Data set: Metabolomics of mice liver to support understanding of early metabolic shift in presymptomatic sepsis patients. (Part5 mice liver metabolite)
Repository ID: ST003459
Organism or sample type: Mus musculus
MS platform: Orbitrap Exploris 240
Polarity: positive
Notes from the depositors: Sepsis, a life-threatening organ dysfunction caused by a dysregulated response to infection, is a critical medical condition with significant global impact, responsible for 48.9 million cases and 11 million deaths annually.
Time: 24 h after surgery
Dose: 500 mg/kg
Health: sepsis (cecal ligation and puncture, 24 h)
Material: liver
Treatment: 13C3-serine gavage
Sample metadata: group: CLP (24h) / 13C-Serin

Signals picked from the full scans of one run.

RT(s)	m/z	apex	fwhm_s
54	203.223	5.2e7	3
54	129.139	5.7e6	3
57	146.165	2.0e7	3
61	119.019	2.2e6	3
61	84.960	2.1e6	3
63	133.097	5.4e6	3
63	116.071	5.0e6	3
64	147.113	6.6e6	4
64	169.095	3.1e6	3
64	130.086	2.8e6	5
64	191.077	2.4e6	3
64	298.187	2.3e6	3
65	122.925	8.9e6	3
65	196.878	4.4e6	2
65	207.051	3.9e6	3
65	258.899	3.6e6	3
65	223.025	3.5e6	3
65	180.904	3.4e6	2
65	212.852	2.3e6	2
67	218.150	3.4e6	5
67	156.077	5.0e7	3
67	110.071	1.3e7	3
67	189.160	3.2e6	3
67	170.092	2.4e6	3
68	126.022	3.2e7	3
68	113.000	6.8e6	3
68	134.045	2.5e6	3
69	184.073	2.3e8	3
69	367.139	3.3e6	3
69	222.029	2.1e6	3
69	272.089	4.2e6	3
70	90.055	1.1e7	3
71	147.076	3.2e7	4
71	130.050	1.9e7	5
71	84.044	2.2e6	3
71	227.114	3.1e6	3
72	120.102	1.1e8	3
72	102.091	6.8e6	3
73	258.110	1.1e8	3
73	175.119	3.2e7	3
73	192.123	5.9e6	3
73	104.107	4.0e6	4
73	148.060	2.0e7	3
73	170.092	1.6e7	3
73	198.097	1.4e7	3
73	180.087	8.3e6	3
73	198.124	4.2e6	3
73	84.044	3.0e6	3
73	102.055	2.5e6	4
73	145.050	2.2e6	3
73	124.087	2.2e6	3
74	234.108	3.6e6	3
74	232.140	3.5e6	3
75	203.053	1.3e7	3
75	262.151	6.1e6	3
75	219.027	3.7e6	3
75	383.116	3.0e6	3
75	118.086	2.5e6	2
75	160.097	2.3e6	3
76	104.107	2.5e8	3
76	105.110	1.5e7	3
77	235.165	4.0e7	3
77	221.186	3.3e7	3
77	257.147	2.8e6	3
77	118.086	2.8e8	4
77	119.090	1.6e7	4
79	246.156	1.1e7	3
80	204.087	5.4e6	3
80	244.079	3.4e6	3
80	113.000	3.1e6	3
80	187.037	2.9e6	3
80	218.114	2.5e6	3
81	246.181	2.6e7	3
81	87.044	2.2e6	3
81	104.071	1.2e7	3
81	86.060	3.3e6	3
83	171.169	2.4e8	3
83	103.039	1.1e7	3
83	170.163	2.8e6	3
83	102.091	2.7e6	3
83	202.078	2.6e6	4
83	332.274	2.1e6	3
84	162.112	5.3e8	3
84	323.218	2.9e6	2
85	188.176	4.2e6	3
85	118.086	7.1e6	3
85	104.107	3.1e6	3
88	116.071	1.0e8	3
88	70.065	1.9e7	3
88	117.074	5.7e6	3
88	337.161	2.8e6	3
88	162.076	2.5e6	3
89	137.071	6.5e6	3
90	204.087	4.1e6	3
90	186.076	3.2e6	3
90	244.079	2.9e6	3
90	138.055	2.4e6	3
91	132.077	1.9e7	3
91	176.128	2.6e6	3
92	114.066	1.1e7	2
93	118.086	6.5e6	3
93	246.181	4.4e6	2
93	133.080	4.3e6	3
93	90.055	3.7e6	3
93	146.118	3.4e6	2
93	144.102	3.3e6	3
93	263.146	3.2e6	3
93	427.095	2.7e6	2
93	189.135	2.6e6	3
93	157.061	2.5e6	2
93	134.084	2.2e6	3
95	134.118	8.1e6	3
96	230.096	1.7e7	3
98	161.092	2.1e6	4
104	141.066	9.3e6	3
105	203.150	2.9e7	3
106	198.087	4.0e6	4
109	72.081	1.9e7	3
109	80.049	1.8e7	6
110	118.086	1.8e7	3
110	160.133	2.1e6	3
111	278.153	2.3e6	3
112	265.112	1.7e7	2
113	198.209	2.9e6	3
114	224.128	7.5e6	7
114	205.118	2.5e6	3
114	246.156	2.3e6	3
115	274.187	8.8e6	3
115	162.076	1.5e7	3
115	116.071	3.7e6	3
115	130.050	3.6e6	3
117	212.113	1.8e7	3
117	217.068	9.7e6	3
117	411.147	4.2e6	3
117	180.087	3.7e6	3
117	145.050	3.4e6	3
121	80.049	3.1e6	7
124	189.087	2.6e6	4
129	160.133	4.8e7	4
130	246.145	3.8e6	4
132	219.134	3.3e6	4
140	150.058	1.0e7	4
140	133.032	3.2e6	4
140	104.053	2.2e6	4
147	204.123	6.2e7	4
148	141.066	2.2e6	4
157	130.050	1.1e7	4
160	172.097	8.2e6	4
160	114.055	3.9e6	4
162	260.197	2.6e6	5
182	247.129	2.4e6	5
185	189.123	3.3e6	5
217	190.071	4.5e6	4
217	130.050	3.6e6	4
217	172.060	2.4e6	4
230	132.102	6.9e6	5
230	86.096	6.2e6	4
233	218.139	2.2e6	7
240	96.159	3.3e6	2
241	142.165	8.8e6	4
241	96.159	4.5e6	3
248	86.096	3.0e6	2
251	86.096	2.1e7	5
251	132.102	2.9e7	5
252	86.096	1.8e7	3
254	222.112	2.4e6	6
255	219.134	2.5e6	3
257	137.046	4.7e7	4
257	159.028	3.6e6	4
257	80.049	2.6e6	20
258	224.128	2.0e7	6
258	248.149	6.3e6	3
258	288.203	4.8e6	3
264	219.134	5.9e6	3
264	182.081	8.7e6	3
264	395.232	3.8e6	2
264	165.055	3.6e6	3
265	338.182	4.3e6	3
266	288.203	1.8e7	3
268	221.095	2.9e6	3
268	310.176	2.7e6	4
269	204.087	3.1e6	3
271	213.123	1.6e7	13
271	308.087	3.9e6	3
271	307.083	3.2e6	3
271	308.588	2.7e6	3
271	292.685	2.6e6	3
271	615.166	2.6e6	3
271	279.101	2.5e6	3
271	613.159	2.1e6	3
271	202.180	2.0e7	3
271	306.155	1.7e7	3
272	261.144	1.0e7	3
272	377.197	2.5e6	3
272	282.120	2.2e6	3
273	248.149	4.2e7	3
273	204.134	1.2e7	3
273	247.129	3.2e6	3
273	262.153	8.6e6	3
273	153.041	5.0e6	3
273	523.299	2.5e6	3
275	397.219	3.1e6	3
275	260.160	7.2e6	3
275	175.108	3.7e6	3
275	310.140	2.2e6	3
276	233.149	8.5e6	3
277	113.035	2.3e7	3
277	267.059	1.7e7	3
277	245.077	9.1e6	3
277	171.149	8.4e6	3
277	306.155	3.2e6	3
277	511.128	2.3e6	3
277	350.181	8.5e6	3
277	221.095	3.5e6	3
279	338.182	4.7e6	3
279	247.129	3.6e6	3
281	260.160	1.6e7	3
281	204.134	6.8e6	3
283	123.055	1.6e8	3
283	124.059	1.0e7	3
283	260.197	2.1e6	3
284	185.165	2.2e6	3
285	233.149	1.0e7	3
285	194.118	6.8e6	7
285	294.181	3.2e6	3
287	218.139	1.8e7	3
287	303.145	2.2e6	3
288	339.059	2.9e6	3
289	288.203	7.4e6	3
291	276.144	7.2e6	3
295	261.144	4.6e6	4
296	153.066	7.4e6	3
296	154.050	2.7e6	3
297	356.745	2.1e6	3
299	445.241	2.3e6	3
300	203.139	1.2e7	3
300	86.096	3.2e6	3
301	288.203	9.3e6	3
301	247.111	4.1e6	3
302	379.753	6.1e6	3
303	261.144	6.9e6	3
303	529.225	3.8e6	3
303	137.046	4.3e7	4
303	322.187	1.6e7	3
303	537.169	1.6e7	3
303	269.088	1.5e7	3
303	559.151	1.0e7	3
303	262.165	7.2e6	3
304	362.086	5.2e6	3
305	291.070	4.1e6	5
306	288.203	3.4e6	3
307	411.235	2.3e6	3
307	189.123	2.4e6	3
308	203.139	1.3e7	3
308	86.096	3.6e6	3
309	151.096	2.2e6	3
311	184.060	4.9e6	3
311	487.299	3.5e6	3
311	137.046	3.2e6	3
313	400.201	2.4e6	3
313	359.240	2.4e6	3
314	310.140	2.4e6	3
314	86.096	2.2e6	3
315	189.123	1.4e7	3
315	549.617	5.1e6	3
316	219.134	2.7e6	3
318	260.197	2.3e6	3
318	578.627	4.3e6	3
318	253.118	3.1e6	3
319	217.155	2.1e7	3
320	153.041	1.2e7	3
320	285.083	8.0e6	3
320	307.065	4.2e6	3
320	501.230	2.9e6	3
321	294.145	2.2e6	3
322	290.160	3.2e7	3
322	362.211	7.2e6	3
323	268.104	4.4e6	3
323	294.181	2.2e6	3
324	375.235	3.9e6	3
325	243.183	4.4e6	3
326	260.160	3.1e6	3
326	267.134	3.1e6	3
327	334.186	6.8e6	3
327	164.074	4.3e6	3
327	318.202	3.1e6	3
327	391.201	2.3e6	3
328	288.203	2.8e6	3
331	174.136	7.0e7	3
331	128.131	2.4e7	3
331	127.125	5.1e6	3
332	173.130	4.1e6	3
332	274.213	2.4e6	3
332	232.154	6.1e6	3
332	359.240	5.0e6	3
332	221.095	4.8e6	3
333	334.186	9.0e6	3
333	322.187	7.9e6	3
334	227.139	9.6e6	3
334	373.281	2.4e6	3
334	233.150	2.4e6	3
334	166.086	7.9e7	3
334	120.081	4.6e7	3
334	188.068	2.6e6	3
336	249.127	7.6e6	3
336	418.753	2.4e6	3
337	288.192	2.7e6	3
338	369.255	3.4e6	3
338	133.061	3.3e6	3
338	260.160	3.0e6	3
338	306.112	2.8e6	3
338	243.183	5.3e6	3
338	302.219	2.6e6	3
338	203.139	2.5e6	3
339	253.118	1.2e7	3
340	195.123	7.5e6	3
340	281.150	6.3e6	3
340	334.186	5.9e6	3
341	219.134	7.5e6	3
344	203.139	8.0e6	3
344	246.145	4.6e6	3
346	261.145	2.9e6	3
347	242.150	2.4e6	3
348	220.118	5.2e7	3
348	242.100	9.6e6	3
348	260.160	8.6e6	3
348	237.123	6.4e6	3
348	243.134	2.8e6	3
348	461.211	2.2e6	3
349	196.097	5.1e6	3
349	249.127	3.5e6	3
350	189.123	2.3e6	3
351	223.108	4.5e6	3
352	203.139	2.2e7	3
352	132.102	3.4e6	3
352	225.121	2.8e6	3
353	233.149	1.7e7	3
353	304.176	3.8e6	3
353	290.171	3.5e6	3
353	312.153	2.3e6	3
354	316.212	5.3e6	3
356	376.187	1.4e7	3
357	231.170	2.1e7	3
358	288.192	2.5e6	3
358	336.203	3.0e6	3
359	243.134	7.2e6	3
359	261.144	5.2e6	3
359	467.961	3.8e6	3
359	701.438	2.3e6	3
360	203.139	2.2e7	3
360	86.096	7.0e6	3
360	233.149	4.5e6	3
360	225.121	2.5e6	3
360	239.149	9.5e6	3
361	247.129	8.3e6	3
361	538.810	6.2e6	3
362	423.258	2.9e7	3
362	274.176	4.8e6	3
363	235.111	5.9e6	3
363	388.232	2.5e6	3
364	410.227	1.3e7	3
364	253.118	6.1e6	3
364	295.165	5.7e6	3
364	581.844	2.3e6	3
365	563.666	5.7e6	3
365	280.129	5.6e6	3
365	302.219	4.9e6	3
366	500.259	1.1e7	3
366	609.848	6.4e6	3
366	294.145	3.2e6	3
367	568.338	2.8e6	3
367	574.329	2.5e6	3
368	263.142	7.8e6	3
368	688.923	7.1e6	3
368	459.617	7.1e6	3
368	86.096	3.4e6	3
368	235.111	2.7e6	3
368	146.118	5.3e6	3
369	188.071	1.4e7	3
369	205.097	8.0e6	3
369	474.292	4.4e6	3
369	525.272	4.1e6	3
369	159.065	2.8e6	4
369	545.818	2.2e6	2
370	231.170	2.2e7	3
370	316.212	8.6e6	3
370	229.155	7.4e6	11
370	690.637	5.1e6	3
370	295.165	4.6e6	3
370	387.272	3.5e6	3
370	690.387	3.1e6	3
370	247.165	3.5e6	3
370	302.219	2.1e6	3
371	516.814	5.8e6	3
372	237.123	1.2e7	3
372	267.134	9.5e6	3
372	382.227	2.9e6	3
372	146.118	1.8e7	3
372	86.096	8.0e6	3
372	155.154	6.2e6	4
